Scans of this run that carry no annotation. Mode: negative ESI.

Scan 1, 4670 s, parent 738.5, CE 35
(279.2, 100%) | (280.3, 15%) | (458.1, 2%) | (476.2, 14%) | (477.2, 4%)

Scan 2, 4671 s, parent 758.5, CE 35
(712.3, 100%) | (713.3, 3%)

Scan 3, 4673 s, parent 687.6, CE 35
(641.5, 100%) | (642.6, 18%)

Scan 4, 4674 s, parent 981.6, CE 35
(657.0, 9%) | (675.2, 2%) | (935.0, 100%)

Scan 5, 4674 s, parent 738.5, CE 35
(279.2, 100%) | (280.2, 17%) | (476.2, 14%) | (477.2, 4%)

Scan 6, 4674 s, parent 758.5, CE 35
(712.3, 100%) | (713.2, 2%)

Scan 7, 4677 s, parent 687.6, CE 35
(641.5, 100%) | (642.5, 19%)

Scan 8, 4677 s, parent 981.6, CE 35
(657.1, 12%) | (675.1, 2%) | (934.5, 7%) | (935.1, 100%) | (936.2, 3%)

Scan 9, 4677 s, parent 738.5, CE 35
(277.2, 3%) | (279.2, 100%) | (280.3, 17%) | (476.3, 14%) | (477.4, 3%)

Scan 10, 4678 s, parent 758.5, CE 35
(712.3, 100%) | (713.4, 2%)

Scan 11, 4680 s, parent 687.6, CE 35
(641.5, 100%) | (642.5, 18%)

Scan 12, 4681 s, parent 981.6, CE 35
(657.1, 11%) | (675.1, 2%) | (935.1, 100%) | (936.3, 3%)

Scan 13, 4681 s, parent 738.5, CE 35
(279.2, 100%) | (280.2, 12%) | (458.0, 2%) | (476.3, 16%)

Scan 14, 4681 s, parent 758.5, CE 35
(712.3, 100%)

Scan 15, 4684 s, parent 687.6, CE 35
(641.5, 100%) | (642.6, 16%)

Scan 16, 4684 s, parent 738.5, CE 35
(279.1, 100%) | (280.1, 15%) | (458.2, 2%) | (476.2, 12%)

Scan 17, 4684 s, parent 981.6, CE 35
(657.1, 8%) | (675.1, 2%) | (738.3, 2%) | (935.0, 100%) | (936.0, 2%)

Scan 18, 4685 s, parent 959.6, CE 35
(635.0, 4%) | (913.0, 100%)

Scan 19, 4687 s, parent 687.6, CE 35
(641.5, 100%) | (642.5, 14%)

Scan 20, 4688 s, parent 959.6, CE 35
(635.0, 4%) | (657.1, 4%) | (913.1, 100%)

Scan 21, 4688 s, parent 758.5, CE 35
(712.3, 100%) | (713.3, 4%)

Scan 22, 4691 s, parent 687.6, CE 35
(641.5, 100%) | (642.5, 19%)

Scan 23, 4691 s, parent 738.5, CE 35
(279.2, 100%) | (280.3, 13%) | (476.2, 21%) | (477.4, 3%) | (669.1, 3%)

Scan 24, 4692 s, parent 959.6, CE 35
(635.2, 4%) | (657.1, 3%) | (913.1, 100%)

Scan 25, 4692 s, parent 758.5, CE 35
(712.3, 100%) | (713.4, 3%)

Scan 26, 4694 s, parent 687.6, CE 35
(641.5, 100%) | (642.5, 19%)

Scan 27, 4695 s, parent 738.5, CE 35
(279.1, 100%) | (280.3, 15%) | (476.1, 22%) | (477.2, 4%) | (673.7, 2%)

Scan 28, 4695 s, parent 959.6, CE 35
(635.0, 4%) | (657.0, 3%) | (913.1, 100%)

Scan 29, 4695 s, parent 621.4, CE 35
(295.9, 65%) | (350.3, 97%) | (351.2, 55%) | (369.9, 51%) | (391.1, 46%) | (573.9, 100%) | (601.0, 61%) | (619.2, 55%)

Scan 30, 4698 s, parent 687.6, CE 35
(641.5, 100%) | (642.4, 16%)

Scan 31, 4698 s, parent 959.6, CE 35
(634.8, 3%) | (657.1, 3%) | (913.0, 100%)

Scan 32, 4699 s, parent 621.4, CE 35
(316.8, 25%) | (350.4, 21%) | (370.1, 56%) | (393.4, 32%) | (413.2, 30%) | (537.2, 50%) | (551.8, 54%) | (552.9, 100%) | (573.4, 37%) | (575.4, 71%) | (587.7, 21%) | (602.5, 24%)

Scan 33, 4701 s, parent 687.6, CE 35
(641.5, 100%) | (642.6, 18%)

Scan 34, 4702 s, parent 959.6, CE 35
(635.1, 5%) | (657.0, 4%) | (913.0, 100%)

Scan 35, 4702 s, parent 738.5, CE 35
(279.2, 100%) | (280.2, 14%) | (476.2, 20%)

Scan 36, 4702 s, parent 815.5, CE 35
(255.3, 3%) | (537.3, 25%) | (538.2, 12%) | (555.2, 4%) | (559.2, 100%) | (560.3, 20%) | (766.3, 5%) | (768.4, 4%) | (769.4, 4%) | (770.2, 2%) | (771.1, 2%) | (815.4, 2%)

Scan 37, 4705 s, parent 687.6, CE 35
(641.5, 100%) | (642.5, 18%)

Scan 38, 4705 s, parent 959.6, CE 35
(635.0, 4%) | (657.0, 4%) | (913.1, 100%)

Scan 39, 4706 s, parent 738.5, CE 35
(279.2, 100%) | (280.3, 16%) | (476.3, 12%) | (477.3, 3%)

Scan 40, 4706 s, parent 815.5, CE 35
(537.3, 31%) | (538.3, 11%) | (555.4, 3%) | (559.2, 100%) | (560.2, 19%) | (561.0, 2%) | (748.2, 6%) | (768.7, 2%) | (769.5, 2%) | (771.4, 2%)

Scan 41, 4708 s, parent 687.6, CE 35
(641.5, 100%) | (642.6, 18%)

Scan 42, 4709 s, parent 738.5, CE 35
(279.2, 100%) | (280.1, 13%) | (476.2, 12%) | (477.2, 5%)

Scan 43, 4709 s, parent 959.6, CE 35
(635.1, 3%) | (657.0, 4%) | (913.1, 100%)

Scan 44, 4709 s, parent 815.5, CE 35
(537.3, 34%) | (538.4, 6%) | (559.2, 100%) | (560.2, 20%) | (577.2, 2%) | (748.2, 4%) | (766.2, 2%) | (769.5, 2%) | (770.4, 3%)

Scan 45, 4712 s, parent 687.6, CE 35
(641.5, 100%) | (642.5, 16%)

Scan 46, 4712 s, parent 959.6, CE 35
(635.1, 5%) | (657.0, 3%) | (913.1, 100%)

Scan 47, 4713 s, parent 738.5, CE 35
(279.2, 100%) | (280.3, 13%) | (458.2, 2%) | (476.2, 15%) | (477.3, 3%)

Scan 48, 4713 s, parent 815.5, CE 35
(537.2, 33%) | (538.2, 8%) | (555.2, 3%) | (559.2, 100%) | (560.2, 31%) | (561.3, 4%) | (729.4, 2%) | (769.2, 5%) | (795.3, 4%)

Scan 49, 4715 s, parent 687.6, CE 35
(641.5, 100%) | (642.6, 17%)

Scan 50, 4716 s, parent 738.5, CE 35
(276.9, 2%) | (279.2, 100%) | (280.2, 14%) | (476.2, 14%) | (477.3, 4%)

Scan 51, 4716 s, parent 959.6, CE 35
(635.1, 4%) | (657.0, 5%) | (913.1, 100%)

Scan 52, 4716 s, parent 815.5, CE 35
(537.2, 32%) | (538.4, 11%) | (555.3, 2%) | (559.2, 100%) | (560.2, 27%) | (561.4, 8%) | (577.4, 3%) | (748.3, 2%)

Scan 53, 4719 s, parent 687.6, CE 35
(641.5, 100%) | (642.6, 16%)

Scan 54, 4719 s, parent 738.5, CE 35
(279.1, 100%) | (280.2, 13%) | (458.1, 3%) | (476.2, 18%) | (477.2, 4%)

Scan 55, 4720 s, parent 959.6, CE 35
(635.1, 3%) | (657.1, 3%) | (913.1, 100%)

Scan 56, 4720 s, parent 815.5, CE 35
(537.3, 31%) | (538.4, 4%) | (559.1, 100%) | (560.3, 31%) | (767.4, 3%) | (769.5, 6%)

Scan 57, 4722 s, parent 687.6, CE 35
(641.5, 100%) | (642.6, 21%)

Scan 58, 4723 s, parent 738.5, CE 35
(279.2, 100%) | (280.2, 11%) | (476.2, 16%) | (477.5, 3%)

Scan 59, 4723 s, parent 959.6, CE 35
(635.1, 3%) | (657.0, 4%) | (913.1, 100%)

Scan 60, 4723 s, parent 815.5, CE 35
(537.1, 36%) | (538.2, 4%) | (539.0, 2%) | (554.9, 2%) | (559.1, 100%) | (560.2, 27%) | (561.3, 6%) | (748.5, 3%) | (764.4, 2%) | (766.5, 3%) | (767.6, 3%) | (769.4, 10%)

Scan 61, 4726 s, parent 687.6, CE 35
(641.5, 100%) | (642.5, 17%)

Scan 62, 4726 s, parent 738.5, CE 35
(279.1, 100%) | (280.2, 18%) | (476.2, 20%)

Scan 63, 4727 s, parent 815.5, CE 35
(537.2, 40%) | (538.4, 3%) | (539.2, 2%) | (559.2, 100%) | (560.3, 28%) | (748.1, 3%) | (766.7, 5%) | (769.1, 2%) | (815.6, 2%)
